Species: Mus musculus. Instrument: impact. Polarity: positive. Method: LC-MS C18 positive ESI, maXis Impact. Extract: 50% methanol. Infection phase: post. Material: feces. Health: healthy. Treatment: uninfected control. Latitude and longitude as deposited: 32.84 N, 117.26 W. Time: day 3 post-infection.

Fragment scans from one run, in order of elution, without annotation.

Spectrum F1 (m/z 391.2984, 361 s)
Mass|abundance
107.0916|29
119.0898|27
121.1064|20
133.1055|31
145.1053|84
147.1209|96
149.1353|24
157.1052|22
159.1209|39
161.1368|33
173.1373|18
185.1362|23
197.1354|20
199.1520|53
201.1679|36
211.1542|18
213.1676|47
215.1836|27
309.2605|100
310.2644|24
325.2549|75
327.2705|21
335.2413|21
337.2517|28
353.2509|30
355.2664|80
356.2719|21
371.2600|22

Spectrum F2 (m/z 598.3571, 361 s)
Mass|abundance
145.1069|2
146.0644|37
147.0681|4
147.1200|2
159.1210|2
161.1371|2
162.0590|100
163.0633|9
190.0539|66
191.0557|10
199.1534|2
208.0643|98
209.0676|12
213.1684|2
227.1468|3
241.1973|2
245.1572|4
259.1736|2
273.1906|2
319.2440|3
337.2544|5
338.2601|3
355.2659|78
356.2690|21
357.2725|3
373.2790|2
462.2707|4
463.2682|2

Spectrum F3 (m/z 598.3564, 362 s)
Mass|abundance
145.1055|2
146.0644|30
147.0675|3
147.1214|2
159.1216|3
162.0591|100
163.0629|10
185.1372|1
190.0536|62
191.0567|7
192.0657|1
199.1529|2
208.0642|96
209.0672|10
213.1669|3
227.1476|3
245.1559|5
247.1721|2
259.1725|2
273.1885|2
319.2464|3
337.2566|4
338.2582|1
355.2652|77
356.2693|21
357.2691|3
373.2754|1
462.2700|3

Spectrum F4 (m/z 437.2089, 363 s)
Mass|abundance
81.0775|59
107.0904|60
109.1050|87
121.1062|67
131.0893|74
135.1188|67
145.1057|96
151.0780|100
159.1181|99
165.0931|71
315.2357|73
435.2385|64
435.3391|60

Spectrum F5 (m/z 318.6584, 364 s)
Mass|abundance
93.0746|8
95.0901|6
105.0725|8
119.0885|13
131.0912|6
145.1053|10
147.1212|14
149.1364|10
159.1205|11
161.1362|9
171.1225|6
177.0938|7
192.0341|11
199.1520|8
202.0212|17
210.0469|21
220.0317|24
222.0085|6
228.0571|8
238.0404|24
239.1796|7
246.0092|9
254.0356|14
256.0511|31
264.0226|54
282.0319|100
283.0328|10
300.0410|15

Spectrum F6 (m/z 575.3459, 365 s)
Mass|abundance
86.1007|3
116.0754|6
124.1151|5
148.0077|2
148.0663|3
151.0795|2
158.1024|7
172.1200|13
206.1026|7
207.1051|2
229.1568|8
271.1840|100
272.1875|21
299.1782|43
300.1815|9
319.1867|27
320.1881|6
321.1863|4
347.1837|9
355.2589|2
412.2601|14
413.2634|4
511.2668|2
572.3751|2
573.3586|5

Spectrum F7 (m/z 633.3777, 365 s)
Mass|abundance
85.0337|100
91.0600|21
93.0743|27
95.0910|17
105.0746|15
117.0748|20
119.0913|24
122.0316|27
130.0540|15
130.0912|75
131.0898|20
133.1061|17
143.0893|14
144.1060|70
145.1052|23
148.1011|23
157.1048|16
159.1212|19
164.0406|25
175.1530|13
183.0685|16
243.1497|19
274.1136|42
411.2552|43
456.3129|14
472.3444|15
504.3127|21
563.3733|34

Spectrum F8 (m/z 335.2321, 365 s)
Mass|abundance
131.0866|6
135.1202|5
151.0791|100
152.0834|9
191.1125|23
219.1230|5

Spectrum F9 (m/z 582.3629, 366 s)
Mass|abundance
109.1047|1
128.0533|2
135.1226|1
146.0641|100
147.0677|11
149.1374|1
159.1214|2
161.1362|1
162.0588|7
173.1379|1
174.0587|55
175.0612|7
185.1388|1
190.0553|3
192.0696|63
193.0729|8
193.1270|1
208.0645|5
213.1684|1
319.2436|1
337.2578|4
355.2655|9
356.2708|2
357.2778|1
373.2743|1
579.3520|1
580.3537|1

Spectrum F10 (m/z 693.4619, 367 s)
Mass|abundance
131.0754|8
621.4194|100
622.4212|27
623.4260|6

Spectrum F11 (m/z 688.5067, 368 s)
Mass|abundance
85.0700|2
103.0802|9
104.0826|1
115.0796|2
117.0948|12
118.0986|1
131.0746|100
132.0784|9
161.1192|1
171.1061|3
175.1364|11
189.1151|11
219.1538|2
233.1798|2
247.1583|7
251.1899|2
277.2110|1
291.2166|2
301.1571|3
305.1999|2
335.2227|2
363.2430|3
375.2130|1
621.4168|32
622.4266|2
671.4634|3
672.4601|1
685.4280|1

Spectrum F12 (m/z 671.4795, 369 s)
Mass|abundance
85.0710|4
103.0807|20
104.0822|4
115.0816|2
117.0958|11
131.0748|100
132.0773|9
175.1371|4
189.1155|7
219.1617|2
233.1832|3
335.2242|5
362.2716|5
500.3707|4
536.2379|2
668.4343|3
668.4811|3
669.4153|2

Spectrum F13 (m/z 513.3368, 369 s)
Mass|abundance
151.0806|6
158.0999|13
159.1201|6
162.0600|17
163.1158|6
165.0953|6
184.0775|8
190.0519|7
208.0658|8
271.1829|35
275.2017|10
307.2304|7
391.1135|15
467.2659|6
476.2947|14
493.2969|6
495.3117|12
511.3058|100

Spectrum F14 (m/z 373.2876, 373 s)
Mass|abundance
93.0750|24
95.0904|34
105.0745|30
107.0903|45
109.1060|28
119.0899|39
121.1059|45
133.1058|60
135.1214|59
145.1054|41
147.1210|65
149.1368|33
159.1212|46
161.1367|56
173.1368|28
175.1524|35
187.1516|25
199.1518|23
201.1672|26
211.1519|27
213.1671|41
215.1835|35
247.1726|30
261.1883|27
319.2448|26
337.2554|84
355.2656|100
357.2810|81

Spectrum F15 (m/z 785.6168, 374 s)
Mass|abundance
135.1211|1
161.1365|1
163.1522|1
175.1518|2
181.1265|1
189.1674|1
195.1416|3
207.1419|1
215.1832|2
221.1575|2
229.1983|1
243.2140|2
247.1727|2
261.1880|1
275.2042|1
321.2599|2
337.2551|3
338.2583|1
339.2709|7
340.2746|2
355.2657|12
356.2692|4
357.2814|100
358.2847|27
359.2876|3
373.2763|7
374.2797|3
375.2914|3

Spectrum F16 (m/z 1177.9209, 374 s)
Mass|abundance
339.2711|5
340.2739|1
355.2657|3
357.2812|100
358.2850|26
359.2864|4
373.2763|5
374.2786|2
375.2918|17
376.2949|4
393.3012|2
767.5834|2
783.5794|2
784.5816|1
785.5922|10
786.5967|5
787.6013|2

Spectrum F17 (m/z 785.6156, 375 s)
Mass|abundance
161.1369|1
163.1524|1
167.1102|1
175.1517|1
189.1667|1
195.1414|3
215.1825|2
221.1573|2
229.1989|1
243.2141|2
247.1735|2
261.1873|1
275.2050|1
321.2598|2
337.2543|4
338.2572|2
339.2703|8
340.2739|2
355.2654|14
356.2685|5
357.2813|100
358.2846|26
359.2868|3
373.2755|8
374.2794|3
375.2921|4
783.4902|1

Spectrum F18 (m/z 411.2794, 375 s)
Mass|abundance
93.0757|20
107.0909|16
119.0913|18
121.1052|18
131.0892|15
133.1051|30
135.1175|18
145.1055|20
147.1205|48
159.1214|18
161.1349|35
163.1526|16
175.1531|18
201.1684|23
211.1501|15
213.1691|20
215.1792|22
221.1560|24
243.2140|29
247.1746|16
261.1867|16
319.2414|21
337.2564|54
338.2576|21
355.2646|63
356.2707|37
357.2819|100
358.2820|28

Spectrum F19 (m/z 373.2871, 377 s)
Mass|abundance
93.0750|23
95.0913|32
105.0741|32
107.0903|43
109.1052|30
119.0905|39
121.1065|48
131.0900|24
133.1059|62
135.1212|61
145.1058|42
147.1211|69
149.1362|33
159.1211|48
161.1371|65
173.1366|23
175.1515|28
187.1524|25
201.1683|26
211.1517|30
213.1671|35
215.1829|41
247.1729|27
261.1886|29
337.2556|66
338.2582|23
355.2658|100
357.2811|84

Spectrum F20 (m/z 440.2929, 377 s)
Mass|abundance
93.0753|5
107.0907|6
109.1023|4
119.0906|5
121.1048|6
135.1221|8
145.1051|7
147.1220|8
149.0994|9
155.0147|6
158.0976|5
159.1230|7
161.1358|8
163.1530|6
165.0958|5
171.1201|4
173.1362|7
175.1237|4
185.1382|11
187.1542|7
189.1693|6
217.1994|5
253.2019|5
268.2649|20
299.2620|100
300.2624|19
301.2696|6
437.3514|17

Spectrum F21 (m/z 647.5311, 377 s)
Mass|abundance
81.0747|2
95.0917|6
107.0896|2
109.1050|5
121.1043|2
123.1206|4
133.1036|2
135.1208|3
137.1380|3
139.1156|2
145.1043|2
147.1212|3
149.1372|2
155.1115|3
161.1369|3
165.1325|2
173.1337|2
209.1578|2
223.1728|2
243.2153|4
261.2247|21
262.2266|3
279.2350|100
280.2378|20
281.2410|2
297.2455|26
298.2453|5
315.2542|2

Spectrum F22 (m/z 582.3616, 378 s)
Mass|abundance
128.0543|2
145.1055|2
146.0644|100
147.0677|12
147.1206|2
159.1208|3
161.1355|2
174.0589|63
175.0622|8
192.0694|93
193.0721|11
194.0747|2
199.1529|2
213.1675|3
227.1476|1
227.1835|2
245.1561|5
247.1721|2
254.2054|1
255.2142|1
259.1723|2
261.1869|2
273.1871|2
319.2466|1
337.2551|3
355.2657|71
356.2694|21
357.2725|2

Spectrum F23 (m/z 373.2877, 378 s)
Mass|abundance
95.0902|25
105.0755|23
107.0907|34
109.1061|26
119.0905|36
121.1063|57
133.1049|47
135.1222|62
145.1055|41
147.1210|63
149.1371|44
159.1214|43
161.1373|53
173.1345|23
175.1517|36
185.1364|38
187.1522|45
199.1532|38
201.1664|36
213.1681|58
215.1835|35
225.1685|21
247.1741|35
261.1844|30
337.2552|100
355.2655|99
356.2694|25
357.2807|80

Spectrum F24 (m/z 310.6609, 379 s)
Mass|abundance
95.0906|5
105.0747|10
107.0900|8
119.0917|7
121.0335|5
133.1057|9
145.1068|11
147.1221|8
157.1055|5
159.1212|7
185.1384|5
186.0272|8
199.1512|8
202.0199|13
204.0367|8
213.1675|6
220.0312|26
222.0463|20
227.1847|5
230.0160|20
238.0415|37
239.0435|5
240.0564|25
248.0262|40
254.2042|5
266.0371|100
267.0387|9
284.0475|20

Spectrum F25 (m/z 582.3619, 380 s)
Mass|abundance
128.0539|2
145.1053|2
146.0643|100
147.0675|10
147.1211|2
159.1207|2
174.0591|65
175.0623|8
192.0695|88
193.0729|10
199.1523|2
213.1673|3
227.1460|2
227.1817|2
245.1567|6
246.1588|1
247.1725|3
254.2071|1
255.2144|1
259.1718|2
261.1888|1
273.1895|2
319.2457|2
337.2543|3
355.2658|74
356.2691|20
357.2721|2
373.2774|1

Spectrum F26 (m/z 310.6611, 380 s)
Mass|abundance
95.0898|5
105.0740|8
107.0907|9
109.1064|5
133.1055|7
145.1066|9
147.1209|12
157.1045|4
159.1219|7
161.1380|5
173.1367|5
185.1359|4
186.0261|8
202.0211|16
204.0375|14
213.1672|10
220.0321|22
222.0466|19
230.0155|17
238.0418|38
239.1784|6
240.0575|24
248.0263|57
249.0316|6
254.2046|5
266.0370|100
267.0395|11
284.0466|19

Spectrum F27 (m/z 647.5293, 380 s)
Mass|abundance
95.0915|4
109.1056|7
121.1051|3
123.1222|4
135.1204|4
137.1009|2
137.1380|4
139.1178|2
147.1220|3
149.1384|2
151.1161|2
155.1129|2
159.1216|3
161.1364|3
173.1354|3
177.1699|2
179.1479|2
181.1288|2
223.1734|3
243.2145|7
261.2254|21
262.2289|5
279.2347|100
280.2384|20
297.2458|30
298.2493|6
315.2540|2
335.2233|3

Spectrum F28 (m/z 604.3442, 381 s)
Mass|abundance
146.0646|5
147.0678|1
174.0593|3
175.0625|2
192.0710|7
193.0730|2
214.0509|100
215.0541|12
248.0251|1
266.0377|3
313.1972|1
355.2648|9
356.2667|3
357.2735|2
413.2685|42
414.2729|11
415.2755|2
421.0720|2
431.2812|6
432.2801|1
447.2512|2
602.2787|2

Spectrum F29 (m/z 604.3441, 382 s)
Mass|abundance
121.1037|1
135.1194|1
146.0642|5
147.1194|2
174.0604|4
192.0695|4
214.0508|100
215.0559|12
266.0357|2
355.2665|6
356.2669|2
413.2681|43
414.2716|14
415.2741|1
421.0852|1
422.0710|1
431.2793|6
432.2839|2
465.2519|2
517.3182|1
601.3859|2
601.8200|2
602.3014|2
602.3574|3

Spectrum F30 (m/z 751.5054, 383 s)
Mass|abundance
131.0762|13
679.4588|100
680.4631|29
681.4707|10

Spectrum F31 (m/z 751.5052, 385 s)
Mass|abundance
131.0735|18
679.4625|100
680.4672|35
681.4628|9

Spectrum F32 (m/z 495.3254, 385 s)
Mass|abundance
95.0906|16
109.1065|30
121.1049|16
123.1213|15
131.0734|21
135.1219|21
149.1377|19
165.0956|100
175.1511|17
179.0726|33
184.0767|47
187.0399|27
189.1331|15
191.1095|22
203.1118|21
205.1282|18
258.1156|19
275.2041|17
285.1924|15
327.1992|54
328.1943|16
333.2426|47
355.1851|21
411.2528|50
441.3421|15
461.3015|14
477.3035|20
493.2656|25

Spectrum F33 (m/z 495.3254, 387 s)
Mass|abundance
121.1039|16
123.1199|14
149.1016|13
159.1225|19
161.1008|15
165.0957|100
175.1513|18
179.0763|29
184.0787|38
188.1513|9
189.0957|11
191.1076|10
201.0880|11
203.1089|15
205.1254|13
317.2406|11
327.1938|30
328.2048|10
331.2253|9
333.2451|32
337.2537|13
385.2762|10
411.2486|62
412.2576|29
423.3218|11
477.2960|11
493.3003|13
493.3655|9

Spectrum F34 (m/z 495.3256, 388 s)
Mass|abundance
81.0731|6
95.0900|10
97.1060|6
104.1122|11
105.0734|6
109.1056|14
133.1077|6
135.1213|7
149.1013|6
149.1376|7
165.0958|42
175.1553|8
179.0727|18
184.0782|17
191.1050|7
203.1082|9
205.1270|11
217.1251|7
327.1945|23
328.1956|8
341.1735|9
342.1774|11
355.1863|13
411.2525|100
412.2551|28
413.2596|8
477.2953|17
493.2815|12

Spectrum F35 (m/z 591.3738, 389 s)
Mass|abundance
86.1016|4
104.1119|2
116.0758|7
120.0871|2
126.0256|1
130.0700|2
149.1372|2
159.1216|1
184.0763|2
188.1471|34
189.1499|3
222.1312|56
223.1351|11
229.1569|6
250.1209|2
277.2179|1
335.2143|100
336.2170|27
337.2198|2
337.2512|2
343.1679|2
363.2080|36
364.2133|13
476.2941|11
477.2966|3
503.3177|2
589.3571|3
589.8289|15

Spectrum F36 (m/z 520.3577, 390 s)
Mass|abundance
86.1019|5
104.1119|23
105.1155|1
125.0044|7
184.0772|100
185.0801|6
258.1134|3
337.2762|3
502.3306|4
503.3349|1

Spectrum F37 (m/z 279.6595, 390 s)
Mass|abundance
81.0760|14
86.1026|18
95.0911|7
104.1118|51
112.9959|17
118.9265|8
125.0034|16
131.0056|24
136.9359|26
139.0356|11
149.0211|25
154.9448|19
162.9496|13
163.0203|10
167.0255|13
167.0496|8
172.9576|18
180.9600|18
184.0773|100
185.0795|8
190.9667|9
192.9607|8
198.9719|18
210.9701|14
216.9793|25
217.9899|7
228.9819|14
246.9881|6

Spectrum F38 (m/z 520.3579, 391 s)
Mass|abundance
86.1018|5
104.1118|23
105.1150|2
125.0047|7
184.0773|100
185.0811|7
258.1126|3
337.2763|2
502.3324|4
517.3494|1

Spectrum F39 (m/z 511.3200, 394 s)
Mass|abundance
107.0875|11
131.0745|11
165.0955|13
171.0849|9
184.0801|22
337.2793|13
493.2919|23
494.3014|14
509.2868|100

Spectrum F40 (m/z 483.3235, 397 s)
Mass|abundance
99.0862|3
107.0926|3
126.0253|3
131.0778|4
133.1054|3
157.1029|3
308.2976|100
309.3009|34
310.3025|3
446.2859|12
446.7884|3
447.3040|3
481.2946|16

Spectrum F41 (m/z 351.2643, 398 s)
Mass|abundance
119.0922|24
151.0422|30
179.0369|43
325.2029|22
349.1866|18
349.2381|100

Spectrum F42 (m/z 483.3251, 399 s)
Mass|abundance
165.0934|2
166.1023|1
177.0585|3
308.2975|100
309.3004|43
310.3048|3
446.2855|4
446.7896|2
480.2759|2
481.2946|6

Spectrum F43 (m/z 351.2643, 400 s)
Mass|abundance
119.0920|3
123.0489|100
124.0437|4
126.0605|4
137.0648|5
149.0662|6
151.0808|3
179.0388|4
221.0855|3
293.1429|3
305.2558|5
333.2467|15
349.2415|10

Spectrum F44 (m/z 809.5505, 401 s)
Mass|abundance
131.0749|67
132.0789|17
483.3083|29
737.5019|100
738.5150|47

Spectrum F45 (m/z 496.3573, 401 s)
Mass|abundance
86.1020|6
104.1119|25
105.1148|1
125.0044|7
184.0773|100
185.0809|6
258.1129|3
313.2760|5
314.2787|1
478.3309|5
479.3320|1

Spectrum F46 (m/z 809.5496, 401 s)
Mass|abundance
103.0794|22
131.0745|94
132.0792|21
483.3112|19
496.3419|23
518.3306|18
737.5003|100
738.5048|55

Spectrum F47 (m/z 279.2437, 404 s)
Mass|abundance
67.0607|37
79.0612|16
81.0756|100
83.0909|7
91.0575|10
93.0764|16
95.0910|78
96.0930|8
105.0746|9
107.0895|19
109.1062|35
119.0907|5
121.1069|8
123.1221|6
131.0899|17
133.1060|10
135.1212|11
137.1356|9
149.0990|7
159.1203|5

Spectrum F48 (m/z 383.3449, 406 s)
Mass|abundance
81.0753|43
93.0742|23
95.0915|38
105.0749|33
107.0905|43
109.1061|32
119.0897|27
121.1049|41
131.0894|35
133.1049|50
135.1199|35
143.0898|25
145.1051|88
147.1215|59
149.1373|27
157.1050|100
159.1204|82
161.1365|37
171.1217|25
173.1363|38
187.1506|23
197.1348|20
199.1517|34
201.1669|20
213.1664|29
253.1996|20
281.2293|19
365.3223|61

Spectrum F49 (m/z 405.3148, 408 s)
Mass|abundance
105.0748|8
107.0902|10
119.0900|8
121.1064|8
133.1055|13
145.1052|51
147.1205|19
149.1367|25
159.1214|18
161.1361|12
173.1364|8
185.1361|10
187.1516|10
199.1517|21
201.1669|17
213.1667|21
215.1825|26
227.1471|8
227.1835|12
245.1574|10
309.2604|100
310.2633|22
319.2448|9
337.2557|26
338.2582|8
355.2656|49
356.2693|14
369.2805|23

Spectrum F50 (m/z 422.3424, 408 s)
Mass|abundance
105.0755|7
121.1052|7
133.1075|8
145.1053|38
147.1214|12
149.1372|18
159.1216|8
161.1364|11
199.1495|15
201.1676|12
213.1673|12
215.1819|18
227.1452|7
227.1841|7
241.1986|8
309.2605|100
310.2641|26
319.2440|10
327.2713|7
337.2545|46
338.2613|8
355.2656|71
356.2675|21
369.2807|33
370.2880|8
373.2744|23
374.2826|8
387.2910|7

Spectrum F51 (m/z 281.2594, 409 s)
Mass|abundance
67.0607|24
69.0744|20
79.0606|17
81.0757|75
83.0907|41
91.0593|25
93.0753|28
95.0904|100
97.0696|17
97.1052|31
105.0743|31
107.0905|52
109.1059|68
111.0845|15
119.0898|43
121.1050|39
123.1205|23
133.1052|63
135.1209|50
137.1000|20
137.1361|12
147.1211|39
149.1357|21
161.1358|28
163.1509|20
175.1520|22
245.2289|21
263.2407|12
